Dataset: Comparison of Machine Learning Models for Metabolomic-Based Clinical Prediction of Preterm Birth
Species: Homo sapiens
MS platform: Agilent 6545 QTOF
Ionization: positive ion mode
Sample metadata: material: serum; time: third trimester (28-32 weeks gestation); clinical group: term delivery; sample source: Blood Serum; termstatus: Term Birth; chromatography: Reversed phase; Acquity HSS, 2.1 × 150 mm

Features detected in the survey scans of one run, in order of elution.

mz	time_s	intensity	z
190.159	547	3.6e3	1
251.163	547	1.3e3	-
405.223	547	8.5e2	-
578.362	547	1.7e3	-
451.804	547	1.4e3	-
514.394	547	1.5e3	1
335.218	547	9.0e2	-
556.851	548	1.0e3	-
455.285	548	6.8e2	-
274.180	548	6.6e2	-
323.146	548	6.4e2	-
276.195	548	4.3e3	1
198.601	548	8.4e2	-
292.191	548	6.1e2	-
220.133	548	6.0e2	-
454.783	549	1.8e3	-
556.349	549	1.6e3	1
279.193	549	8.5e2	-
445.198	549	7.0e2	-
500.276	549	6.3e2	-
293.208	549	1.4e3	-
307.223	549	1.1e3	-
494.323	549	3.2e3	1
516.305	549	1.1e3	1
841.547	549	8.5e2	-
266.639	549	8.3e2	-
329.208	549	8.2e2	-
429.791	550	1.5e3	-
540.305	550	1.8e3	1
255.156	550	6.2e2	-
432.269	550	4.5e3	2
425.214	550	3.4e3	1
335.161	550	3.0e3	1
278.639	551	1.4e3	2
91.007	551	8.2e2	-
534.336	551	1.6e3	2
430.292	551	7.3e2	-
637.394	551	7.1e2	2
495.190	552	4.3e3	1
512.216	552	2.8e3	1
564.305	552	1.6e3	1
470.367	552	1.2e3	1
469.267	552	6.4e2	-
615.882	552	6.2e2	-
365.171	553	1.1e3	-
540.247	553	1.1e3	-
445.278	553	3.5e3	-
242.117	553	2.4e3	2
476.325	553	2.0e3	1
290.639	553	1.4e3	2
324.141	553	1.1e3	-
462.305	553	1.1e3	1
483.225	553	7.7e2	-
798.525	553	6.5e2	-
427.268	553	1.1e3	1
319.187	553	8.7e2	-
489.242	553	7.5e2	-
408.279	553	6.7e2	-
722.464	554	1.5e3	-
615.381	554	8.4e2	-
191.179	554	6.0e2	-
797.522	554	1.8e3	-
410.757	554	1.7e3	-
399.264	554	6.4e2	-
356.279	555	1.4e3	1
512.825	555	7.3e2	-
407.778	555	1.3e3	-
251.162	555	5.7e2	-
511.287	556	1.6e3	1
385.765	556	6.3e2	-
593.367	556	1.7e3	2
512.323	556	1.4e3	-
723.481	556	1.0e3	-
395.249	556	6.3e2	-
278.175	556	6.2e2	-
590.890	556	5.9e2	-
452.276	556	1.3e3	1
186.185	556	7.0e2	-
693.439	556	5.8e2	-
244.227	557	7.5e2	-
673.422	557	6.2e2	-
748.539	557	7.9e2	-
153.591	557	6.8e2	-
753.495	558	3.8e3	1
313.200	558	6.5e2	-
305.208	558	2.2e3	1
571.355	558	1.9e3	-
351.156	558	1.0e3	-
388.243	558	4.3e3	2
295.189	558	1.4e3	-
568.877	558	9.5e2	-
330.226	558	6.6e2	-
358.258	558	6.5e2	-
279.098	559	6.8e2	-
490.309	559	1.2e3	2
571.856	559	1.1e3	2
199.170	559	6.2e2	-
674.503	560	8.2e2	1
546.864	560	1.2e3	-
550.344	560	6.0e2	-
549.341	560	2.9e3	2
267.192	561	6.1e2	-
547.365	561	8.4e2	-
104.107	561	8.2e2	-
651.410	561	8.7e2	2
275.625	561	5.8e2	-
341.208	562	2.1e3	-
365.171	562	9.4e2	-
261.182	562	6.7e2	-
366.229	562	1.3e3	2
710.472	563	2.0e3	1
336.165	563	5.8e2	-
453.166	563	5.9e2	-
415.210	564	1.5e3	-
629.396	564	9.9e2	1
489.304	564	5.9e2	-
170.096	564	9.3e2	-
231.159	564	8.5e2	-
527.329	564	4.0e3	2
524.851	565	1.7e3	-
468.297	565	8.1e2	-
353.229	565	1.6e3	1
704.513	565	1.2e3	-
511.287	565	1.9e3	-
417.248	565	8.5e2	-
274.180	566	4.6e3	1
439.264	566	3.2e3	1
434.274	566	8.0e2	-
343.187	566	7.4e2	-
525.353	566	9.5e2	-
393.122	566	8.5e2	-
231.174	566	8.0e2	-
228.101	566	7.9e2	-
366.164	566	4.2e3	1
291.156	566	1.4e3	-
378.158	566	1.2e3	-
315.682	566	1.1e3	2
573.365	566	1.1e3	1
234.185	566	9.0e2	-
434.150	566	7.6e2	-
453.275	566	6.8e2	2
237.146	566	6.2e2	-
259.168	567	2.7e3	1
298.177	567	2.6e3	1
336.195	567	2.2e3	2
551.383	567	1.7e3	1
178.088	567	1.6e3	2
660.488	567	1.6e3	1
220.133	567	2.1e3	-
217.158	567	1.7e3	1
360.147	567	1.5e3	-
329.207	567	1.0e3	-
227.101	567	6.8e2	-
248.201	567	6.0e2	-
485.145	567	3.4e3	1
305.208	567	1.9e3	1
629.898	567	6.3e2	-
413.169	567	6.0e2	-
386.232	568	1.3e3	1
323.200	568	1.2e3	-
325.176	568	9.1e2	-
506.319	568	8.6e2	-
332.330	568	7.3e2	-
478.291	568	1.3e3	1
503.339	568	1.2e3	2
204.080	569	7.8e2	-
607.384	569	1.1e3	2
502.838	570	2.0e3	-
337.104	570	1.7e3	-
387.270	570	1.2e3	-
249.182	570	3.8e3	-
505.817	570	2.5e3	-
227.200	570	6.7e2	-
585.370	571	1.0e3	2
317.172	571	1.1e3	-
359.218	571	2.0e3	-
215.582	571	6.0e2	-
332.138	572	2.1e3	1
319.225	572	1.2e3	-
715.237	572	1.2e3	1
472.311	572	8.1e2	2
713.239	572	7.4e2	-
480.825	572	2.5e3	2
372.109	572	8.1e2	-
502.292	572	7.8e2	1
288.633	572	6.9e2	-
446.284	573	1.0e3	-
641.924	573	6.4e2	-
623.421	573	6.3e2	-
644.903	573	7.7e2	2
617.464	573	5.8e2	-
482.323	574	2.3e3	-
504.305	574	1.2e3	-
622.390	574	1.8e3	1
616.461	574	1.7e3	-
209.153	574	1.2e3	-
644.401	574	1.0e3	-
200.201	574	6.7e2	-
622.420	574	3.2e3	-
236.640	574	1.2e3	2
619.910	574	8.5e2	-
260.639	574	6.1e2	-
566.320	575	3.6e3	1
461.791	575	3.3e3	-
450.298	575	9.5e2	-
292.148	575	5.9e2	-
563.858	575	5.7e2	-
620.412	575	5.7e2	-
458.812	576	2.8e3	2
377.192	576	1.3e3	-
677.443	576	1.1e3	-
899.589	576	8.7e2	-
291.647	576	1.7e3	-
373.198	576	6.5e2	-
347.160	576	7.8e2	-
279.156	577	2.2e3	-
168.577	577	1.3e3	-
189.091	577	1.1e3	-
622.890	577	1.1e3	-
563.357	577	9.9e2	-
481.276	577	1.9e3	1
257.174	577	6.4e2	-
341.126	577	6.4e2	-
600.878	578	1.4e3	2
285.101	578	1.0e3	-
367.208	578	1.2e3	-
547.283	578	1.0e3	-
311.126	578	6.2e2	-
271.136	578	6.0e2	-
485.309	578	9.4e2	-
500.273	579	4.2e3	1
335.218	579	1.5e3	1
363.177	579	1.1e3	-
284.330	579	5.7e2	-
179.106	579	1.8e3	-
448.289	579	1.5e3	1
548.275	579	8.4e2	-
475.226	579	7.8e2	-
291.231	579	2.5e3	1
436.799	579	2.4e3	2
605.386	579	2.0e3	-
258.623	579	1.9e3	2
597.898	579	1.2e3	2
123.044	579	7.5e2	-
235.169	580	7.5e2	-
600.376	580	2.3e3	-
572.435	580	1.7e3	1
270.623	580	1.1e3	-
428.285	580	8.4e2	2
578.363	580	2.9e3	2
524.273	580	2.1e3	-
347.218	580	1.3e3	-
423.198	580	7.5e2	-
293.150	580	7.4e2	-
606.387	580	6.3e2	-
575.885	581	1.7e3	2
541.344	581	8.9e2	-
140.068	581	1.6e3	-
597.359	581	6.3e2	-
627.297	582	1.5e3	-
255.193	582	3.0e3	1
780.506	582	8.2e2	-
600.278	582	7.0e2	-
610.308	582	3.4e3	-
558.293	582	1.9e3	-
289.631	582	1.4e3	-
546.796	582	9.8e2	2
801.986	583	3.5e3	2
855.563	583	1.9e3	1
287.633	583	1.5e3	2
288.633	583	2.9e3	2
287.131	583	1.8e3	1
604.290	583	1.5e3	1
798.977	583	1.4e3	2
200.201	583	1.4e3	-
548.298	583	1.4e3	2
550.302	583	8.7e2	2
271.657	583	5.7e2	-
559.296	583	7.6e2	-
560.297	583	6.0e2	1
551.312	584	3.0e3	2
812.540	584	1.4e3	1
810.977	584	7.3e2	2
567.370	584	6.9e2	-
303.646	584	6.3e2	-
813.986	584	1.5e3	2
611.311	584	8.8e2	-
811.537	585	3.9e3	-
563.312	585	7.1e2	2
972.576	585	1.5e3	1
806.581	585	9.4e2	-
300.633	585	7.0e2	-
415.287	586	7.3e2	-
236.221	587	9.5e2	-
219.195	587	2.1e3	-
528.409	587	1.3e3	-
339.192	587	8.8e2	-
658.417	587	5.9e2	-
554.373	587	1.2e3	-
326.377	587	1.1e3	1
149.024	587	5.9e2	-
406.272	587	5.9e2	-
273.110	588	3.4e3	-
414.786	588	1.8e3	-
307.166	588	1.7e3	-
140.068	588	1.7e3	-
327.213	588	9.2e2	-
695.436	588	5.9e2	-
556.851	588	2.4e3	2
325.177	588	1.2e3	1
291.192	588	1.0e3	-
476.273	588	6.5e2	-
556.350	589	4.3e3	-
553.872	589	2.1e3	1
636.404	589	7.9e2	-
274.112	589	6.0e2	-
454.291	589	1.7e3	1
352.199	589	1.2e3	1
453.280	590	8.7e2	-
417.765	590	2.3e3	-
279.195	590	1.8e3	1
347.161	590	9.1e2	-
497.317	590	6.0e2	-
437.192	590	1.1e3	-
391.164	591	1.5e3	-
84.959	591	1.3e3	-
471.287	591	7.0e2	3
475.304	591	6.3e2	2
531.859	591	2.9e3	2
115.964	592	1.7e3	-
762.555	592	1.1e3	1
319.224	592	8.3e2	-
315.231	592	6.6e2	-
532.862	592	6.1e2	-
392.773	592	1.1e3	-
263.198	592	1.0e3	-
456.612	592	7.9e2	-
673.422	592	1.1e3	2
380.245	592	5.9e2	-
89.008	593	7.2e2	-
501.332	594	9.6e2	-
508.337	594	7.9e2	-
456.946	594	5.8e2	-
373.236	594	1.2e3	-
501.835	595	6.0e2	-
509.846	596	3.2e3	2
670.945	596	6.8e2	-
513.326	596	1.2e3	2
614.391	596	8.0e2	-
317.208	596	7.9e2	-
381.224	596	2.1e3	-
649.432	597	7.0e2	-
315.194	597	2.5e3	1
197.593	597	1.0e3	-
218.105	597	7.5e2	-
337.176	597	7.1e2	-
274.180	597	2.1e3	1
718.529	597	1.7e3	-
332.138	597	1.1e3	-
484.383	597	8.2e2	-
408.122	597	6.4e2	-
651.410	598	1.9e3	2
490.340	598	1.6e3	-
368.218	598	7.5e2	-
215.106	598	3.1e3	2
546.354	598	2.4e3	1
400.125	598	1.6e3	1
421.745	598	1.3e3	2
451.265	598	9.1e2	-
350.167	598	5.8e2	-
249.184	598	3.2e3	-
185.588	598	3.2e3	2
393.158	598	2.8e3	1
332.221	598	2.4e3	1
349.168	598	1.3e3	2
670.315	598	1.2e3	1
568.335	598	9.6e2	-
194.593	599	3.2e3	2
206.101	599	2.5e3	2
91.504	599	2.4e3	-
328.179	599	2.2e3	2
161.096	599	2.0e3	-
269.138	599	8.7e2	-
648.932	599	8.7e2	-
957.630	599	7.7e2	-
165.054	599	7.5e2	-
203.106	599	6.6e2	-
719.532	599	6.1e2	-
370.258	599	2.3e3	1
209.117	599	1.1e3	-
359.218	599	8.0e2	-
592.378	599	8.0e2	2
443.182	599	7.9e2	-
221.117	599	6.7e2	-
626.919	599	1.2e3	-
237.111	599	8.1e2	-
297.239	599	7.8e2	-
363.156	599	5.7e2	-
652.412	600	5.8e2	-
333.202	600	5.7e2	-
